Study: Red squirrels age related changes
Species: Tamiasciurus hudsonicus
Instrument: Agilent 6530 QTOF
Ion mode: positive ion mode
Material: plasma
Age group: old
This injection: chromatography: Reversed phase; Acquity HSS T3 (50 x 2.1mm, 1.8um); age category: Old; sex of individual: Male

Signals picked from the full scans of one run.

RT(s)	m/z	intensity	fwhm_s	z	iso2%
807	422.130	5.0e3	5	2	-
807	236.130	2.7e3	5	-	-
814	139.965	2.8e3	184	-	-
821	223.131	3.6e3	6	-	-
822	236.072	7.7e3	5	-	-
822	214.089	5.5e3	6	-	-
822	626.334	3.7e3	5	2	-
823	253.067	4.3e3	4	-	-
823	165.091	2.7e3	6	-	-
823	151.075	1.4e4	5	1	-
823	339.091	9.8e3	5	1	-
823	97.988	8.8e3	7	-	-
823	422.129	7.7e3	5	2	-
823	235.028	6.9e3	6	-	-
823	287.048	6.2e3	6	-	-
823	271.077	3.0e3	5	1	-
824	230.050	1.7e4	5	1	-
824	246.022	1.6e4	6	1	-
824	277.041	1.2e4	6	1	-
824	380.117	9.0e3	4	1	6
824	190.563	7.1e3	5	2	-
824	136.042	6.3e3	7	-	-
824	189.023	5.5e3	6	-	-
824	276.055	5.5e3	6	-	-
824	139.018	5.4e3	6	-	-
824	357.130	5.0e3	4	-	-
824	396.090	4.0e3	5	-	-
824	355.064	2.9e3	4	1	-
824	395.084	2.9e3	5	-	-
824	289.052	3.6e3	5	1	47
825	209.116	7.9e3	7	1	-
825	187.133	3.6e3	5	-	-
826	180.102	4.8e3	5	1	-
827	184.991	5.3e3	58	-	-
835	185.118	9.5e3	5	-	-
835	241.142	3.1e3	27	-	-
835	203.129	4.5e3	5	-	-
836	143.960	5.3e3	171	-	-
840	143.961	5.6e3	13	-	-
843	223.131	5.0e3	6	-	-
844	149.004	3.5e3	60	-	-
846	211.131	1.7e4	18	-	-
855	142.966	5.0e3	333	-	-
857	422.129	6.1e3	7	2	-
859	383.171	2.9e3	6	-	-
859	155.107	2.7e3	7	-	-
860	241.141	9.4e3	8	1	-
860	209.116	4.4e3	7	-	-
860	187.132	2.8e3	8	-	-
861	223.129	3.3e3	7	-	-
861	230.175	4.1e3	4	-	-
861	212.163	3.6e3	4	-	-
862	252.159	4.7e3	5	-	-
862	248.168	5.7e3	5	-	-
867	158.008	3.5e3	318	-	-
868	163.112	1.3e4	6	1	-
870	422.130	3.3e3	5	2	-
872	251.127	4.1e3	5	-	-
876	213.147	4.6e3	7	-	-
876	349.201	2.9e3	6	1	-
879	214.180	7.5e3	6	-	-
879	268.189	6.3e3	6	1	-
880	236.163	4.2e3	7	-	-
881	422.130	3.6e3	6	2	-
883	261.111	1.2e4	6	1	-
887	358.258	4.6e3	6	-	-
888	191.164	5.5e3	7	-	-
889	149.021	7.0e3	4	1	-
889	223.100	4.5e3	3	-	-
889	115.111	2.7e3	7	-	-
889	245.080	9.7e3	5	1	-
890	59.050	3.8e3	7	-	-
891	216.196	5.7e3	5	1	-
892	238.179	4.8e3	5	-	-
894	209.117	2.7e3	14	-	-
899	221.117	3.0e3	9	-	-
906	239.127	1.8e4	5	1	-
906	199.134	8.2e3	5	-	-
906	143.960	5.8e3	61	-	-
908	233.151	5.4e3	5	-	-
909	149.008	2.9e3	5	-	-
910	245.079	1.8e4	5	1	-
910	177.055	6.3e3	5	1	-
910	223.103	3.6e3	4	-	-
913	347.185	4.7e3	6	1	14
914	253.142	1.2e4	5	1	-
914	213.148	6.5e3	7	1	-
916	143.960	6.0e3	8	-	-
920	369.154	1.7e4	4	1	-
920	362.254	1.5e4	6	1	-
926	180.136	1.4e4	6	1	-
927	255.158	4.1e3	9	-	-
930	328.249	1.2e4	5	1	-
931	293.141	3.0e3	4	-	-
931	172.977	1.3e4	741	-	-
933	207.136	3.7e3	6	-	-
934	149.004	2.9e3	70	-	-
935	143.996	3.1e3	7	-	-
935	221.119	4.3e3	5	-	-
936	391.210	6.8e3	7	1	-
936	221.116	4.4e3	5	-	-
937	347.223	7.7e3	5	1	-
937	369.205	3.9e3	6	1	-
938	328.249	1.8e4	5	1	4
939	139.966	3.2e3	179	-	-
943	265.173	4.0e3	6	-	-
943	251.127	3.8e3	5	-	-
947	223.137	3.0e3	4	-	-
948	315.137	4.3e3	4	-	-
951	235.164	4.3e3	7	-	-
952	262.663	2.9e3	10	-	-
956	255.159	1.7e4	5	1	-
956	272.186	5.8e3	6	1	60
959	259.131	3.9e3	5	-	-
964	245.116	5.5e3	6	1	-
964	223.134	7.0e3	8	-	-
964	271.087	4.1e3	6	-	-
966	277.143	1.2e4	5	1	-
966	255.163	6.4e3	5	1	-
968	207.137	3.9e3	7	1	-
969	237.147	8.6e3	9	-	-
971	571.237	4.2e3	4	1	-
971	140.994	2.7e3	4	-	-
977	348.275	5.9e3	6	1	-
979	250.178	1.6e4	6	1	3
980	183.080	2.9e3	8	-	-
981	143.996	3.0e3	3	-	-
982	515.299	3.7e3	5	1	-
982	421.274	3.5e3	5	1	-
983	142.966	5.5e3	258	-	-
984	777.694	9.4e3	5	1	-
986	97.969	6.7e3	331	-	-
986	149.004	2.9e3	132	-	-
987	384.275	4.8e3	6	1	-
989	143.998	2.9e3	7	-	-
990	457.244	2.8e3	6	-	-
991	281.211	6.3e3	6	1	-
991	479.227	5.4e3	5	1	-
994	299.163	5.7e3	5	1	-
995	277.180	9.2e3	5	1	-
995	193.121	3.6e3	6	-	-
995	171.138	2.9e3	6	-	-
995	330.264	4.2e3	9	-	-
997	186.985	2.8e3	65	-	-
997	140.994	2.8e3	15	-	-
998	387.181	1.2e4	5	1	-
998	290.212	9.6e3	5	-	-
998	404.207	6.3e3	5	1	9
1001	223.166	6.9e3	3	-	-
1003	195.138	1.0e4	5	1	-
1003	227.165	7.8e3	5	-	-
1003	235.131	6.7e3	4	1	-
1003	213.150	4.4e3	5	1	-
1004	253.144	4.4e3	6	-	-
1005	263.128	1.2e4	5	1	-
1006	401.248	4.8e3	5	-	-
1006	271.089	4.5e3	6	1	-
1006	240.070	2.8e3	6	-	-
1006	194.118	1.5e4	5	-	-
1007	277.144	3.3e3	5	1	-
1007	255.161	3.0e3	4	-	-
1009	201.185	4.7e3	8	-	-
1010	143.960	7.1e3	106	-	-
1010	197.095	6.7e3	5	1	-
1011	107.029	3.5e3	493	-	-
1012	279.158	2.7e3	5	-	-
1014	257.118	4.9e3	6	1	-
1014	235.134	4.6e3	6	1	-
1016	143.996	3.2e3	8	-	-
1016	206.121	2.8e3	5	-	-
1017	201.185	4.0e3	5	1	-
1018	353.231	6.9e3	5	1	-
1018	225.148	4.9e3	6	-	-
1021	367.175	1.3e4	5	1	-
1021	362.219	3.7e3	5	-	-
1021	169.159	4.4e3	6	1	-
1021	192.073	3.3e3	6	2	-
1021	327.182	2.7e3	6	-	-
1022	313.183	3.0e3	5	-	-
1023	353.224	3.8e3	4	-	-
1024	324.244	5.9e3	5	-	-
1024	237.148	4.3e3	6	1	-
1024	162.627	3.4e3	5	-	-
1025	373.275	2.7e3	4	1	-
1026	373.272	3.0e3	7	1	-
1026	348.990	2.8e3	9	1	108
1026	267.158	5.0e3	5	1	-
1027	289.142	8.5e3	5	1	-
1027	235.135	6.2e3	6	1	-
1029	139.966	3.0e3	77	-	-
1030	257.171	4.1e3	5	-	-
1030	201.184	3.8e3	5	1	-
1030	223.167	8.7e3	5	1	-
1031	274.275	1.3e4	5	1	-
1032	345.169	5.7e3	5	-	-
1032	353.230	4.7e3	12	1	-
1033	259.097	3.0e3	4	-	-
1034	140.994	2.8e3	21	-	-
1034	239.162	4.3e3	6	-	-
1034	199.169	3.0e3	5	1	-
